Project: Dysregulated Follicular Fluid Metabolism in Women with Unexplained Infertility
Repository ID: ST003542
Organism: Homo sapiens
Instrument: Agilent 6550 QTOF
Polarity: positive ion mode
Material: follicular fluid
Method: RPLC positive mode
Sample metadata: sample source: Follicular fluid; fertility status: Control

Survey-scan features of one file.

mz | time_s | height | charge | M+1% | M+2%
148.0006 | 1121 | 2.9e2 | - | - | -
192.0126 | 1124 | 1.5e3 | - | - | -
300.9108 | 1124 | 1.4e3 | - | - | -
253.0108 | 1124 | 8.6e2 | - | - | -
203.0501 | 1124 | 8.5e2 | - | - | -
174.0716 | 1124 | 6.1e2 | - | - | -
141.0893 | 1124 | 5.7e2 | - | - | -
166.0851 | 1124 | 4.5e2 | - | - | -
213.0704 | 1124 | 4.0e2 | - | - | -
238.9901 | 1124 | 3.5e2 | - | - | -
103.9536 | 1124 | 3.2e2 | - | - | -
297.2373 | 1124 | 3.2e2 | - | - | -
172.0142 | 1125 | 1.7e3 | - | - | -
254.8949 | 1125 | 6.8e2 | - | - | -
136.9633 | 1125 | 5.9e2 | - | - | -
279.2275 | 1125 | 5.7e2 | - | - | -
284.9312 | 1125 | 4.9e2 | - | - | -
143.9566 | 1125 | 4.4e2 | - | - | -
205.0799 | 1125 | 3.3e2 | - | - | -
146.0592 | 1127 | 1.1e3 | - | - | -
199.0838 | 1127 | 8.8e2 | - | - | -
215.0555 | 1127 | 8.4e2 | - | - | -
132.0628 | 1127 | 5.3e2 | - | - | -
229.0643 | 1127 | 5.3e2 | - | - | -
155.1047 | 1127 | 5.2e2 | - | - | -
175.1433 | 1127 | 4.9e2 | - | - | -
138.9879 | 1127 | 4.5e2 | - | - | -
285.0541 | 1127 | 3.7e2 | - | - | -
161.0914 | 1127 | 3.7e2 | - | - | -
195.0849 | 1131 | 1.5e3 | - | - | -
171.0600 | 1131 | 8.6e2 | - | - | -
235.0708 | 1131 | 7.0e2 | - | - | -
135.9674 | 1131 | 6.4e2 | - | - | -
171.9794 | 1131 | 5.0e2 | - | - | -
221.0214 | 1131 | 4.8e2 | - | - | -
320.9677 | 1131 | 4.7e2 | - | - | -
286.9300 | 1131 | 4.6e2 | - | - | -
221.1504 | 1131 | 4.2e2 | - | - | -
244.8660 | 1131 | 3.9e2 | - | - | -
360.9463 | 1131 | 3.8e2 | - | - | -
143.0376 | 1134 | 1.3e3 | - | - | -
120.0886 | 1134 | 1.1e3 | - | - | -
259.0804 | 1134 | 7.6e2 | - | - | -
126.0619 | 1134 | 5.5e2 | - | - | -
297.9955 | 1134 | 4.8e2 | - | - | -
230.0968 | 1134 | 3.9e2 | - | - | -
163.1077 | 1134 | 3.8e2 | - | - | -
238.0949 | 1134 | 2.9e2 | - | - | -
250.9803 | 1137 | 9.3e2 | - | - | -
312.9360 | 1137 | 8.5e2 | - | - | -
428.9166 | 1137 | 5.1e2 | - | - | -
216.0610 | 1137 | 4.9e2 | - | - | -
252.1051 | 1137 | 4.2e2 | - | - | -
304.9048 | 1137 | 4.2e2 | - | - | -
179.0230 | 1138 | 1.5e3 | - | - | -
129.0527 | 1138 | 9.6e2 | - | - | -
267.0753 | 1138 | 5.6e2 | - | - | -
360.6991 | 1138 | 4.9e2 | - | - | -
248.9787 | 1138 | 4.1e2 | - | - | -
188.0865 | 1138 | 3.5e2 | - | - | -
158.1145 | 1138 | 2.6e2 | - | - | -
157.0500 | 1142 | 1.1e3 | - | - | -
175.1135 | 1142 | 7.0e2 | - | - | -
141.0896 | 1142 | 5.9e2 | - | - | -
101.0313 | 1142 | 5.6e2 | - | - | -
207.0583 | 1142 | 5.6e2 | - | - | -
170.0471 | 1142 | 5.5e2 | - | - | -
191.1021 | 1142 | 5.2e2 | - | - | -
300.8275 | 1142 | 3.5e2 | - | - | -
521.5038 | 1142 | 3.1e2 | - | - | -
161.0544 | 1145 | 1.1e3 | - | - | -
201.0700 | 1145 | 1.0e3 | - | - | -
169.0491 | 1145 | 7.4e2 | - | - | -
115.9564 | 1145 | 6.7e2 | - | - | -
132.8994 | 1145 | 6.0e2 | - | - | -
237.0628 | 1145 | 5.6e2 | - | - | -
207.1342 | 1145 | 4.7e2 | - | - | -
194.0816 | 1145 | 4.7e2 | - | - | -
131.0125 | 1146 | 9.0e2 | - | - | -
153.0630 | 1146 | 8.0e2 | - | - | -
194.8561 | 1146 | 5.3e2 | - | - | -
216.0229 | 1146 | 4.7e2 | - | - | -
198.1207 | 1146 | 4.4e2 | - | - | -
162.1087 | 1146 | 4.2e2 | - | - | -
185.0265 | 1146 | 4.1e2 | - | - | -
170.9928 | 1146 | 3.9e2 | - | - | -
418.6576 | 1146 | 3.6e2 | - | - | -
203.0778 | 1146 | 3.3e2 | - | - | -
184.0643 | 1146 | 3.2e2 | - | - | -
256.9680 | 1148 | 6.7e2 | - | - | -
150.0538 | 1148 | 6.0e2 | - | - | -
128.5742 | 1148 | 5.5e2 | - | - | -
334.0187 | 1148 | 5.1e2 | - | - | -
178.1046 | 1148 | 4.0e2 | - | - | -
424.6734 | 1148 | 3.6e2 | - | - | -
145.9961 | 1148 | 3.3e2 | - | - | -
159.0664 | 1150 | 7.2e2 | - | - | -
302.8245 | 1150 | 5.7e2 | - | - | -
148.0931 | 1150 | 4.8e2 | - | - | -
190.1226 | 1154 | 5.1e2 | - | - | -
179.1394 | 1154 | 4.9e2 | - | - | -
169.0133 | 1154 | 4.3e2 | - | - | -
134.0779 | 1154 | 4.2e2 | - | - | -
312.7696 | 1154 | 4.0e2 | - | - | -
243.0804 | 1154 | 3.6e2 | - | - | -
183.0610 | 1154 | 3.4e2 | - | - | -
150.9830 | 1154 | 3.3e2 | - | - | -
188.0085 | 1154 | 3.1e2 | - | - | -
310.7720 | 1154 | 3.1e2 | - | - | -
227.1964 | 1154 | 3.0e2 | - | - | -
142.0471 | 1157 | 1.1e3 | - | - | -
197.0753 | 1157 | 5.8e2 | - | - | -
241.9521 | 1157 | 4.1e2 | - | - | -
180.9497 | 1157 | 2.9e2 | - | - | -
119.5659 | 1158 | 1.5e3 | - | - | -
189.0641 | 1158 | 6.4e2 | - | - | -
160.0938 | 1158 | 4.9e2 | - | - | -
275.0045 | 1158 | 4.7e2 | - | - | -
149.9980 | 1158 | 4.2e2 | - | - | -
136.9919 | 1158 | 3.6e2 | - | - | -
165.1238 | 1158 | 2.9e2 | - | - | -
158.0168 | 1161 | 7.7e2 | - | - | -
103.9535 | 1161 | 4.9e2 | - | - | -
150.0881 | 1161 | 4.4e2 | - | - | -
275.9774 | 1161 | 3.6e2 | - | - | -
143.0782 | 1165 | 7.5e2 | - | - | -
194.0096 | 1165 | 6.8e2 | - | - | -
165.0544 | 1165 | 6.8e2 | - | - | -
164.9230 | 1165 | 6.5e2 | - | - | -
129.0645 | 1165 | 4.6e2 | - | - | -
120.0294 | 1165 | 4.1e2 | - | - | -
223.1285 | 1165 | 3.5e2 | - | - | -
201.0698 | 1167 | 1.1e3 | - | - | -
168.0608 | 1167 | 6.4e2 | - | - | -
486.7917 | 1167 | 4.9e2 | - | - | -
174.9515 | 1167 | 4.1e2 | - | - | -
114.0530 | 1168 | 9.3e2 | - | - | -
211.0576 | 1168 | 6.2e2 | - | - | -
231.0808 | 1168 | 4.7e2 | - | - | -
182.9820 | 1168 | 4.3e2 | - | - | -
192.0176 | 1169 | 1.2e3 | - | - | -
127.0715 | 1169 | 9.0e2 | - | - | -
199.0421 | 1169 | 5.7e2 | - | - | -
140.9897 | 1169 | 3.1e2 | - | - | -
239.0281 | 1170 | 1.3e3 | - | - | -
146.0776 | 1170 | 9.6e2 | - | - | -
129.5506 | 1170 | 4.5e2 | - | - | -
194.8565 | 1171 | 5.5e2 | - | - | -
195.0035 | 1171 | 5.3e2 | - | - | -
131.9957 | 1171 | 4.9e2 | - | - | -
129.9692 | 1171 | 4.9e2 | - | - | -
187.1417 | 1171 | 3.7e2 | - | - | -
420.6533 | 1171 | 3.6e2 | - | - | -
120.0482 | 1176 | 9.6e2 | - | - | -
283.2593 | 1176 | 5.5e2 | - | - | -
103.0526 | 1176 | 4.1e2 | - | - | -
320.9673 | 1176 | 4.0e2 | - | - | -
190.0456 | 1176 | 4.0e2 | - | - | -
128.5560 | 1176 | 3.9e2 | - | - | -
147.0525 | 1179 | 1.3e3 | - | - | -
146.0592 | 1179 | 1.0e3 | - | - | -
115.0842 | 1179 | 8.2e2 | - | - | -
183.0620 | 1179 | 4.9e2 | - | - | -
142.0835 | 1179 | 4.5e2 | - | - | -
383.3247 | 1179 | 4.4e2 | - | - | -
182.0762 | 1179 | 4.2e2 | - | - | -
205.0344 | 1179 | 4.1e2 | - | - | -
155.0789 | 1179 | 3.8e2 | - | - | -
179.1397 | 1179 | 3.7e2 | - | - | -
184.9852 | 1179 | 3.1e2 | - | - | -
155.0674 | 1180 | 5.8e2 | - | - | -
362.6958 | 1180 | 4.2e2 | - | - | -
132.8995 | 1180 | 3.5e2 | - | - | -
153.0372 | 1180 | 2.9e2 | - | - | -
357.0573 | 1180 | 2.6e2 | - | - | -
134.0584 | 1181 | 8.2e2 | - | - | -
144.9796 | 1181 | 6.5e2 | - | - | -
236.1452 | 1181 | 5.1e2 | - | - | -
131.0474 | 1181 | 4.3e2 | - | - | -
171.9809 | 1181 | 4.2e2 | - | - | -
275.0052 | 1181 | 3.8e2 | - | - | -
378.8899 | 1181 | 3.3e2 | - | - | -
172.0142 | 1182 | 1.4e3 | - | - | -
197.0745 | 1182 | 6.1e2 | - | - | -
253.2123 | 1182 | 4.4e2 | - | - | -
209.1135 | 1183 | 5.2e2 | - | - | -
159.1477 | 1183 | 4.6e2 | - | - | -
191.1024 | 1183 | 4.1e2 | - | - | -
282.0781 | 1183 | 4.0e2 | - | - | -
362.8584 | 1183 | 3.7e2 | - | - | -
135.0099 | 1183 | 3.4e2 | - | - | -
139.0156 | 1187 | 3.8e2 | - | - | -
170.9905 | 1187 | 3.7e2 | - | - | -
243.0800 | 1187 | 3.3e2 | - | - | -
120.0898 | 1188 | 9.1e2 | - | - | -
239.9712 | 1188 | 7.1e2 | - | - | -
211.0841 | 1188 | 6.9e2 | - | - | -
133.0623 | 1188 | 4.8e2 | - | - | -
122.0227 | 1188 | 4.7e2 | - | - | -
102.9458 | 1188 | 4.6e2 | - | - | -
